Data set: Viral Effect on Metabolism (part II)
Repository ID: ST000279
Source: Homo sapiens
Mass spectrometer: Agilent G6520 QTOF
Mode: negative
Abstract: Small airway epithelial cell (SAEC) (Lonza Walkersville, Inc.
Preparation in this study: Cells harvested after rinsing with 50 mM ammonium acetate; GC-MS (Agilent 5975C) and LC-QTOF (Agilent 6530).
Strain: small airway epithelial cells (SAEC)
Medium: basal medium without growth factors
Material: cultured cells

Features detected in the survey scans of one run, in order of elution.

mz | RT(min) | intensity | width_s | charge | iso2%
176.983 | 9.12 | 1.8e3 | 54 | - | -
257.238 | 9.12 | 1.2e3 | 24 | - | -
479.187 | 9.12 | 1.0e3 | 9 | - | -
450.163 | 9.14 | 2.9e3 | 34 | - | -
518.184 | 9.14 | 1.2e3 | 37 | - | -
573.101 | 9.15 | 2.1e3 | 31 | - | -
177.039 | 9.15 | 2.0e3 | 6 | - | -
415.146 | 9.15 | 1.8e3 | 26 | - | -
479.184 | 9.15 | 1.3e3 | 16 | - | -
364.117 | 9.17 | 1.7e3 | 25 | - | -
457.150 | 9.17 | 1.5e3 | 22 | - | -
1034.308 | 9.17 | 1.4e3 | 26 | 1 | -
405.137 | 9.17 | 1.1e3 | 22 | - | -
472.247 | 9.17 | 1.0e3 | 69 | - | -
571.103 | 9.20 | 3.1e3 | 31 | - | -
341.075 | 9.20 | 3.0e3 | 27 | - | -
501.171 | 9.20 | 2.8e3 | 26 | - | -
451.161 | 9.20 | 1.6e3 | 33 | - | -
1033.307 | 9.22 | 2.7e3 | 26 | - | -
833.183 | 9.22 | 1.6e3 | 30 | - | -
774.229 | 9.22 | 1.6e3 | 28 | - | -
997.351 | 9.22 | 1.6e3 | 25 | 1 | -
260.075 | 9.24 | 2.9e3 | 29 | - | -
235.075 | 9.24 | 2.0e3 | 20 | - | -
775.224 | 9.24 | 1.4e3 | 29 | - | -
889.143 | 9.25 | 1.5e3 | 32 | - | -
908.053 | 9.25 | 1.4e3 | 47 | - | -
675.222 | 9.25 | 1.4e3 | 27 | - | -
275.051 | 9.25 | 1.1e3 | 20 | - | -
219.102 | 9.25 | 1.0e3 | 19 | - | -
321.092 | 9.27 | 2.3e3 | 27 | - | -
949.099 | 9.27 | 1.2e3 | 30 | - | -
1091.265 | 9.27 | 1.2e3 | 28 | - | -
325.183 | 9.27 | 1.1e3 | 14 | - | -
146.982 | 9.27 | 1.0e3 | 35 | - | -
831.184 | 9.29 | 2.7e3 | 28 | - | -
996.352 | 9.29 | 1.8e3 | 25 | - | -
241.092 | 9.29 | 1.6e3 | 28 | - | -
577.111 | 9.29 | 1.3e3 | 26 | - | -
136.050 | 9.29 | 1.1e3 | 50 | - | -
706.993 | 9.29 | 1.1e3 | 100 | - | -
180.994 | 9.30 | 1.7e3 | 4 | - | -
573.098 | 9.30 | 1.7e3 | 6 | - | -
209.070 | 9.30 | 1.6e3 | 23 | - | -
457.148 | 9.30 | 1.5e3 | 14 | - | -
309.078 | 9.30 | 1.2e3 | 11 | - | -
217.117 | 9.30 | 1.2e3 | 12 | - | -
635.069 | 9.30 | 1.1e3 | 24 | - | -
1079.289 | 9.32 | 1.3e3 | 26 | - | -
276.050 | 9.34 | 1.5e3 | 20 | - | -
1195.205 | 9.34 | 1.5e3 | 26 | - | -
761.248 | 9.34 | 1.5e3 | 25 | - | -
330.977 | 9.34 | 1.1e3 | 16 | - | -
494.968 | 9.34 | 1.0e3 | 12 | - | -
1191.209 | 9.35 | 2.5e3 | 27 | - | -
629.061 | 9.35 | 2.4e3 | 32 | - | -
118.970 | 9.35 | 1.5e3 | 28 | - | -
631.058 | 9.37 | 2.1e3 | 33 | - | -
318.043 | 9.37 | 1.7e3 | 27 | - | -
114.021 | 9.37 | 1.3e3 | 52 | - | -
470.252 | 9.37 | 1.3e3 | 55 | - | -
734.995 | 9.37 | 1.2e3 | 17 | - | -
520.167 | 9.37 | 1.0e3 | 11 | - | -
356.007 | 9.39 | 2.9e3 | 32 | - | -
181.001 | 9.39 | 1.7e3 | 6 | - | -
413.966 | 9.39 | 1.7e3 | 17 | - | -
687.020 | 9.39 | 1.5e3 | 35 | - | -
231.061 | 9.39 | 1.4e3 | 9 | - | -
146.983 | 9.39 | 1.2e3 | 10 | - | -
391.126 | 9.39 | 1.1e3 | 23 | - | -
876.170 | 9.40 | 3.0e3 | 28 | - | -
674.045 | 9.40 | 2.9e3 | 31 | - | -
388.122 | 9.40 | 2.4e3 | 10 | - | -
1194.209 | 9.40 | 1.6e3 | 22 | - | -
891.141 | 9.40 | 1.3e3 | 30 | - | -
618.085 | 9.40 | 1.2e3 | 29 | - | -
1192.212 | 9.40 | 1.1e3 | 25 | - | -
1164.959 | 9.40 | 1.1e3 | 8 | - | -
416.961 | 9.40 | 1.0e3 | 28 | - | -
989.086 | 9.42 | 2.6e3 | 28 | 1 | -
848.917 | 9.42 | 1.7e3 | 14 | - | -
113.035 | 9.42 | 1.6e3 | 53 | - | -
370.979 | 9.42 | 1.5e3 | 14 | - | -
428.939 | 9.42 | 1.4e3 | 16 | - | -
471.928 | 9.42 | 1.2e3 | 28 | - | -
270.797 | 9.42 | 1.1e3 | 11 | - | -
846.919 | 9.44 | 1.8e3 | 15 | - | -
379.047 | 9.44 | 1.6e3 | 20 | - | -
586.837 | 9.44 | 1.4e3 | 13 | - | -
909.383 | 9.44 | 1.3e3 | 14 | - | -
223.020 | 9.44 | 1.3e3 | 35 | - | -
947.102 | 9.44 | 1.1e3 | 30 | - | -
376.986 | 9.45 | 2.6e3 | 32 | - | -
819.206 | 9.45 | 2.5e3 | 26 | - | -
526.882 | 9.45 | 2.3e3 | 13 | - | -
1049.043 | 9.45 | 2.2e3 | 30 | 1 | 89
209.075 | 9.45 | 2.0e3 | 8 | - | -
732.005 | 9.45 | 1.8e3 | 17 | - | -
268.800 | 9.45 | 1.7e3 | 11 | - | -
411.969 | 9.45 | 1.7e3 | 37 | - | -
171.027 | 9.45 | 1.5e3 | 34 | - | -
730.009 | 9.45 | 1.2e3 | 14 | - | -
529.117 | 9.45 | 1.1e3 | 10 | - | -
136.006 | 9.47 | 2.6e3 | 30 | - | -
530.878 | 9.62 | 3.2e3 | 11 | - | -
1049.042 | 9.62 | 3.2e3 | 14 | - | -
160.842 | 9.62 | 3.1e3 | 13 | - | -
185.994 | 9.62 | 2.9e3 | 15 | - | -
414.141 | 9.62 | 2.3e3 | 34 | - | -
631.058 | 9.62 | 2.1e3 | 15 | - | -
181.000 | 9.62 | 1.9e3 | 7 | - | -
212.021 | 9.62 | 1.7e3 | 13 | - | -
471.924 | 9.62 | 1.5e3 | 11 | - | -
1166.956 | 9.62 | 1.4e3 | 13 | - | -
585.079 | 9.62 | 1.3e3 | 13 | - | -
644.798 | 9.62 | 1.2e3 | 11 | - | -
994.078 | 9.62 | 1.1e3 | 14 | - | -
847.156 | 9.62 | 1.0e3 | 13 | - | -
487.277 | 9.62 | 1.0e3 | 19 | - | -
274.052 | 9.64 | 2.9e3 | 12 | - | -
197.807 | 9.64 | 2.8e3 | 14 | - | -
368.981 | 9.64 | 2.1e3 | 13 | - | -
732.003 | 9.64 | 2.0e3 | 13 | - | -
150.886 | 9.64 | 1.7e3 | 12 | - | -
687.019 | 9.64 | 1.7e3 | 15 | - | -
214.046 | 9.64 | 1.7e3 | 8 | - | -
486.896 | 9.64 | 1.4e3 | 11 | - | -
787.199 | 9.64 | 1.4e3 | 16 | - | -
1164.961 | 9.64 | 1.4e3 | 12 | - | -
393.163 | 9.64 | 1.3e3 | 14 | - | -
584.842 | 9.64 | 1.2e3 | 10 | - | -
219.102 | 9.64 | 1.1e3 | 9 | - | -
734.002 | 9.64 | 1.1e3 | 13 | - | -
790.959 | 9.65 | 3.2e3 | 13 | 1 | -
209.077 | 9.65 | 2.6e3 | 13 | - | -
313.021 | 9.65 | 2.0e3 | 16 | - | -
689.016 | 9.65 | 1.8e3 | 15 | - | -
529.117 | 9.65 | 1.7e3 | 14 | - | -
1107.001 | 9.65 | 1.7e3 | 14 | - | -
1047.045 | 9.65 | 1.7e3 | 13 | - | -
457.149 | 9.65 | 1.5e3 | 11 | - | -
587.072 | 9.65 | 1.4e3 | 11 | - | -
904.877 | 9.65 | 1.3e3 | 10 | - | -
520.165 | 9.65 | 1.1e3 | 9 | - | -
187.991 | 9.65 | 1.1e3 | 15 | - | -
878.166 | 9.65 | 1.1e3 | 15 | - | -
459.054 | 9.65 | 1.0e3 | 7 | - | -
152.884 | 9.67 | 2.0e3 | 12 | - | -
379.050 | 9.67 | 1.6e3 | 5 | - | -
844.927 | 9.67 | 1.5e3 | 13 | - | -
322.072 | 9.67 | 1.4e3 | 8 | - | -
388.820 | 9.67 | 1.2e3 | 15 | - | -
518.185 | 9.67 | 1.2e3 | 13 | - | -
995.079 | 9.67 | 1.2e3 | 15 | - | -
579.155 | 9.67 | 1.1e3 | 6 | - | -
248.043 | 9.69 | 2.9e3 | 11 | - | -
571.103 | 9.69 | 2.7e3 | 18 | 1 | -
846.920 | 9.69 | 2.5e3 | 12 | - | -
268.801 | 9.69 | 2.2e3 | 10 | - | -
848.916 | 9.69 | 2.1e3 | 13 | - | -
370.981 | 9.69 | 1.6e3 | 10 | - | -
266.803 | 9.69 | 1.5e3 | 10 | - | -
906.876 | 9.69 | 1.3e3 | 12 | - | -
789.197 | 9.69 | 1.3e3 | 15 | - | -
908.053 | 9.69 | 1.2e3 | 119 | - | -
964.833 | 9.69 | 1.2e3 | 11 | - | -
316.063 | 9.69 | 1.1e3 | 9 | - | -
949.100 | 9.69 | 1.0e3 | 14 | - | -
164.835 | 9.69 | 1.0e3 | 13 | - | -
968.000 | 9.70 | 3.2e3 | 61 | - | -
786.963 | 9.70 | 2.9e3 | 13 | - | -
162.839 | 9.70 | 2.6e3 | 14 | - | -
263.053 | 9.70 | 2.5e3 | 11 | - | -
629.061 | 9.70 | 2.4e3 | 15 | - | -
451.162 | 9.70 | 1.7e3 | 17 | - | -
412.203 | 9.70 | 1.5e3 | 11 | - | -
470.253 | 9.70 | 1.4e3 | 19 | - | -
199.804 | 9.70 | 1.4e3 | 12 | - | -
1109.000 | 9.70 | 1.3e3 | 14 | - | -
484.899 | 9.70 | 1.1e3 | 8 | - | -
469.925 | 9.70 | 1.0e3 | 6 | - | -
744.973 | 9.70 | 1.0e3 | 13 | - | -
186.044 | 9.72 | 2.8e3 | 17 | - | -
526.883 | 9.72 | 2.6e3 | 11 | - | -
831.183 | 9.72 | 2.2e3 | 20 | - | -
474.918 | 9.72 | 1.8e3 | 9 | - | -
792.957 | 9.72 | 1.5e3 | 11 | - | -
322.076 | 9.72 | 1.4e3 | 8 | - | -
850.914 | 9.72 | 1.3e3 | 12 | - | -
746.977 | 9.72 | 1.3e3 | 12 | - | -
1053.037 | 9.72 | 1.2e3 | 14 | - | -
419.084 | 9.72 | 1.1e3 | 11 | - | -
416.961 | 9.72 | 1.1e3 | 5 | - | -
118.970 | 9.74 | 2.1e3 | 17 | - | -
195.810 | 9.74 | 2.0e3 | 13 | - | -
134.896 | 9.74 | 1.8e3 | 10 | - | -
309.081 | 9.74 | 1.4e3 | 16 | - | -
525.300 | 9.74 | 1.2e3 | 11 | - | -
236.068 | 9.74 | 1.0e3 | 14 | - | -
819.207 | 9.75 | 2.6e3 | 18 | - | -
729.240 | 9.75 | 2.6e3 | 18 | 1 | 62
1051.040 | 9.75 | 2.4e3 | 14 | - | -
573.102 | 9.75 | 1.8e3 | 17 | - | -
1192.213 | 9.75 | 1.2e3 | 15 | - | -
889.144 | 9.75 | 1.2e3 | 15 | - | -
651.298 | 9.75 | 1.1e3 | 43 | - | -
115.023 | 9.75 | 1.0e3 | 12 | - | -
432.948 | 9.77 | 2.1e3 | 17 | - | -
89.025 | 9.77 | 1.8e3 | 25 | - | -
492.906 | 9.77 | 1.2e3 | 14 | - | -
833.180 | 9.77 | 1.2e3 | 20 | - | -
146.983 | 9.79 | 2.4e3 | 16 | - | -
337.049 | 9.79 | 1.1e3 | 10 | - | -
1191.210 | 9.80 | 3.1e3 | 16 | - | -
434.945 | 9.80 | 1.9e3 | 16 | - | -
693.027 | 9.80 | 1.6e3 | 13 | - | -
407.061 | 9.80 | 1.6e3 | 18 | - | -
435.005 | 9.80 | 1.4e3 | 10 | - | -
891.139 | 9.80 | 1.4e3 | 15 | - | -
148.982 | 9.80 | 1.2e3 | 8 | - | -
1091.263 | 9.80 | 1.0e3 | 22 | - | -
379.047 | 9.82 | 2.9e3 | 15 | - | -
695.020 | 9.82 | 1.8e3 | 10 | - | -
230.986 | 9.82 | 1.6e3 | 30 | - | -
152.937 | 9.82 | 1.2e3 | 18 | - | -
931.362 | 9.84 | 1.8e3 | 43 | - | -
1010.028 | 9.84 | 1.7e3 | 22 | - | -
446.074 | 9.84 | 1.5e3 | 22 | - | -
522.280 | 9.84 | 1.3e3 | 13 | - | -
491.144 | 9.84 | 1.3e3 | 20 | - | -
460.970 | 9.84 | 1.2e3 | 14 | - | -
480.963 | 9.84 | 1.1e3 | 20 | - | -
116.072 | 9.85 | 3.2e3 | 104 | - | -
401.022 | 9.85 | 2.3e3 | 15 | - | -
1078.292 | 9.85 | 2.2e3 | 21 | 1 | -
458.974 | 9.85 | 2.0e3 | 11 | - | -
839.197 | 9.85 | 2.0e3 | 4 | - | -
459.051 | 9.85 | 1.9e3 | 19 | - | -
719.056 | 9.85 | 1.6e3 | 12 | - | -
130.044 | 9.85 | 1.2e3 | 20 | - | -
721.050 | 9.85 | 1.1e3 | 11 | - | -
955.110 | 9.85 | 1.0e3 | 7 | - | -
909.381 | 9.87 | 2.3e3 | 22 | 1 | -
895.148 | 9.87 | 2.0e3 | 8 | 1 | 77
253.074 | 9.87 | 1.8e3 | 19 | - | -
289.071 | 9.87 | 1.5e3 | 16 | - | -
431.107 | 9.87 | 1.4e3 | 11 | - | -
378.053 | 9.87 | 1.1e3 | 13 | - | -
399.033 | 9.89 | 2.9e3 | 18 | - | -
422.994 | 9.89 | 2.7e3 | 18 | - | -
683.075 | 9.89 | 2.2e3 | 6 | - | -
609.185 | 9.89 | 1.8e3 | 11 | - | -
706.148 | 9.89 | 1.4e3 | 22 | - | -
193.006 | 9.89 | 1.3e3 | 10 | - | -
481.033 | 9.89 | 1.2e3 | 9 | - | -
921.182 | 9.90 | 2.7e3 | 11 | 1 | -
483.018 | 9.90 | 1.9e3 | 22 | - | -
419.061 | 9.90 | 1.4e3 | 6 | - | -
462.990 | 9.90 | 1.1e3 | 12 | - | -
424.993 | 9.90 | 1.1e3 | 6 | - | -
337.055 | 9.92 | 3.2e3 | 7 | - | -
663.088 | 9.92 | 2.4e3 | 23 | - | -
1097.270 | 9.92 | 2.2e3 | 25 | 1 | 71
1181.257 | 9.92 | 1.5e3 | 20 | 1 | 77
659.111 | 9.92 | 1.4e3 | 17 | - | -
590.257 | 9.92 | 1.0e3 | 9 | - | -
225.080 | 9.95 | 1.7e3 | 50 | - | -
705.059 | 9.95 | 1.1e3 | 23 | - | -
171.138 | 9.97 | 2.1e3 | 267 | - | -
943.162 | 9.97 | 1.4e3 | 12 | - | -
405.138 | 9.97 | 1.2e3 | 31 | - | -
345.010 | 9.99 | 1.8e3 | 15 | - | -
322.083 | 9.99 | 1.7e3 | 41 | - | -
121.030 | 9.99 | 1.2e3 | 26 | - | -
965.139 | 9.99 | 1.2e3 | 22 | - | -
255.107 | 10.00 | 2.9e3 | 42 | - | -
434.188 | 10.00 | 1.7e3 | 29 | - | -
235.178 | 10.00 | 1.6e3 | 18 | - | -
1169.458 | 10.00 | 1.5e3 | 32 | 1 | -
515.167 | 10.02 | 1.8e3 | 15 | - | -
923.171 | 10.02 | 1.5e3 | 40 | - | -
236.073 | 10.02 | 1.3e3 | 17 | - | -
219.083 | 10.02 | 1.3e3 | 43 | - | -
531.216 | 10.02 | 1.1e3 | 25 | - | -
424.083 | 10.04 | 2.0e3 | 22 | - | -
455.166 | 10.04 | 2.0e3 | 44 | - | -
514.147 | 10.05 | 1.7e3 | 49 | - | -
921.201 | 10.05 | 1.6e3 | 4 | - | -
515.158 | 10.05 | 1.5e3 | 15 | - | -
339.048 | 10.05 | 1.3e3 | 19 | - | -
774.227 | 10.05 | 1.2e3 | 48 | - | -
436.128 | 10.05 | 1.1e3 | 19 | - | -
1041.045 | 10.05 | 1.0e3 | 30 | - | -
1168.309 | 10.07 | 1.1e3 | 15 | - | -
493.124 | 10.09 | 1.1e3 | 16 | - | -
693.266 | 10.10 | 2.2e3 | 35 | - | -
662.176 | 10.10 | 2.1e3 | 35 | - | -
953.347 | 10.10 | 1.5e3 | 31 | - | -
943.198 | 10.10 | 1.1e3 | 7 | - | -
160.061 | 10.10 | 1.1e3 | 22 | - | -
633.296 | 10.10 | 1.0e3 | 18 | - | -
761.250 | 10.12 | 1.7e3 | 39 | - | -
865.463 | 10.12 | 1.4e3 | 10 | - | -
730.388 | 10.12 | 1.1e3 | 12 | - | -
975.326 | 10.12 | 1.1e3 | 29 | - | -
426.067 | 10.12 | 1.0e3 | 17 | - | -
861.236 | 10.14 | 3.2e3 | 31 | - | -
1042.315 | 10.14 | 1.3e3 | 32 | - | -
1124.300 | 10.15 | 3.1e3 | 30 | - | -
241.092 | 10.15 | 2.3e3 | 34 | - | -
143.107 | 10.15 | 2.0e3 | 201 | - | -
479.181 | 10.15 | 1.7e3 | 32 | - | -
236.079 | 10.15 | 1.4e3 | 35 | - | -
775.228 | 10.15 | 1.3e3 | 18 | - | -
1041.036 | 10.15 | 1.0e3 | 11 | - | -
865.214 | 10.17 | 3.2e3 | 32 | - | -
1033.305 | 10.17 | 2.9e3 | 42 | 1 | 48
281.248 | 10.17 | 1.6e3 | 69 | - | -
715.244 | 10.17 | 1.4e3 | 37 | - | -
235.182 | 10.17 | 1.4e3 | 7 | - | -
908.266 | 10.19 | 2.6e3 | 36 | - | -
945.215 | 10.19 | 2.5e3 | 34 | - | -
456.199 | 10.19 | 1.6e3 | 21 | - | -
262.073 | 10.19 | 1.5e3 | 34 | - | -
201.032 | 10.19 | 1.4e3 | 31 | - | -
605.998 | 10.19 | 1.3e3 | 97 | - | -
1099.307 | 10.19 | 1.3e3 | 20 | - | -
1055.286 | 10.19 | 1.1e3 | 30 | - | -
743.177 | 10.20 | 2.2e3 | 29 | 1 | -
258.055 | 10.20 | 1.7e3 | 63 | - | -
605.132 | 10.20 | 1.6e3 | 38 | - | -
684.158 | 10.20 | 1.5e3 | 36 | - | -
921.238 | 10.20 | 1.3e3 | 11 | - | -
943.213 | 10.20 | 1.2e3 | 16 | - | -
768.145 | 10.20 | 1.1e3 | 34 | - | -
119.136 | 10.20 | 1.0e3 | 214 | - | -
543.134 | 10.22 | 2.4e3 | 38 | - | -
1125.295 | 10.22 | 2.0e3 | 32 | - | -
909.383 | 10.22 | 1.9e3 | 19 | - | -
515.154 | 10.22 | 1.6e3 | 16 | - | -
595.145 | 10.22 | 1.2e3 | 30 | - | -
602.158 | 10.24 | 3.0e3 | 35 | - | -
1041.314 | 10.24 | 3.0e3 | 32 | - | -
322.088 | 10.24 | 1.9e3 | 9 | - | -
782.235 | 10.24 | 1.6e3 | 32 | 1 | -
862.238 | 10.24 | 1.6e3 | 26 | - | -
470.118 | 10.24 | 1.6e3 | 34 | - | -
663.169 | 10.24 | 1.2e3 | 32 | - | -
467.147 | 10.24 | 1.1e3 | 31 | - | -
535.127 | 10.25 | 2.8e3 | 36 | 1 | -
849.144 | 10.25 | 1.2e3 | 35 | 1 | -
341.241 | 10.25 | 1.1e3 | 22 | - | -
281.098 | 10.27 | 2.3e3 | 31 | - | -
241.216 | 10.27 | 1.9e3 | 39 | - | -
930.253 | 10.27 | 1.6e3 | 31 | - | -
780.028 | 10.27 | 1.3e3 | 125 | - | -
436.123 | 10.27 | 1.0e3 | 14 | - | -
1169.435 | 10.27 | 1.0e3 | 5 | - | -
157.123 | 10.29 | 3.0e3 | 370 | - | -
795.206 | 10.30 | 1.8e3 | 32 | - | -
417.070 | 10.30 | 1.7e3 | 36 | - | -
765.161 | 10.30 | 1.6e3 | 33 | - | -
840.251 | 10.30 | 1.6e3 | 27 | 1 | -
879.190 | 10.30 | 1.5e3 | 35 | - | -
235.177 | 10.30 | 1.3e3 | 7 | - | -
211.063 | 10.30 | 1.2e3 | 32 | - | -
946.218 | 10.30 | 1.1e3 | 27 | - | -
484.101 | 10.32 | 2.1e3 | 39 | - | -
263.013 | 10.32 | 1.6e3 | 16 | - | -
439.050 | 10.32 | 1.2e3 | 40 | - | -
1167.261 | 10.34 | 2.8e3 | 31 | 1 | 34
337.233 | 10.34 | 1.9e3 | 135 | - | -
199.170 | 10.34 | 1.4e3 | 73 | - | -
1139.272 | 10.34 | 1.2e3 | 18 | - | -
1041.042 | 10.34 | 1.1e3 | 76 | - | -
343.074 | 10.35 | 3.0e3 | 41 | - | -
565.103 | 10.35 | 2.7e3 | 40 | - | -
686.141 | 10.35 | 1.9e3 | 37 | - | -
241.217 | 10.35 | 1.8e3 | 96 | - | -
305.073 | 10.35 | 1.4e3 | 15 | - | -
909.271 | 10.35 | 1.1e3 | 5 | - | -
236.076 | 10.35 | 1.1e3 | 7 | - | -
967.194 | 10.37 | 1.8e3 | 30 | - | -
1147.279 | 10.37 | 1.7e3 | 32 | - | -
522.156 | 10.37 | 1.6e3 | 35 | - | -
801.217 | 10.37 | 1.6e3 | 35 | - | -
205.060 | 10.37 | 1.3e3 | 33 | - | -
767.142 | 10.39 | 2.6e3 | 38 | - | -
130.044 | 10.39 | 1.7e3 | 31 | - | -
1189.245 | 10.39 | 1.5e3 | 26 | - | -
921.178 | 10.39 | 1.1e3 | 7 | - | -
929.162 | 10.40 | 1.8e3 | 33 | - | -
663.381 | 10.40 | 1.7e3 | 20 | - | -
390.115 | 10.40 | 1.5e3 | 42 | - | -
492.098 | 10.40 | 1.4e3 | 36 | - | -
249.031 | 10.40 | 1.3e3 | 7 | - | -
619.114 | 10.40 | 1.2e3 | 39 | - | -
909.177 | 10.40 | 1.2e3 | 17 | - | -
172.005 | 10.40 | 1.1e3 | 39 | - | -
901.171 | 10.40 | 1.0e3 | 30 | - | -
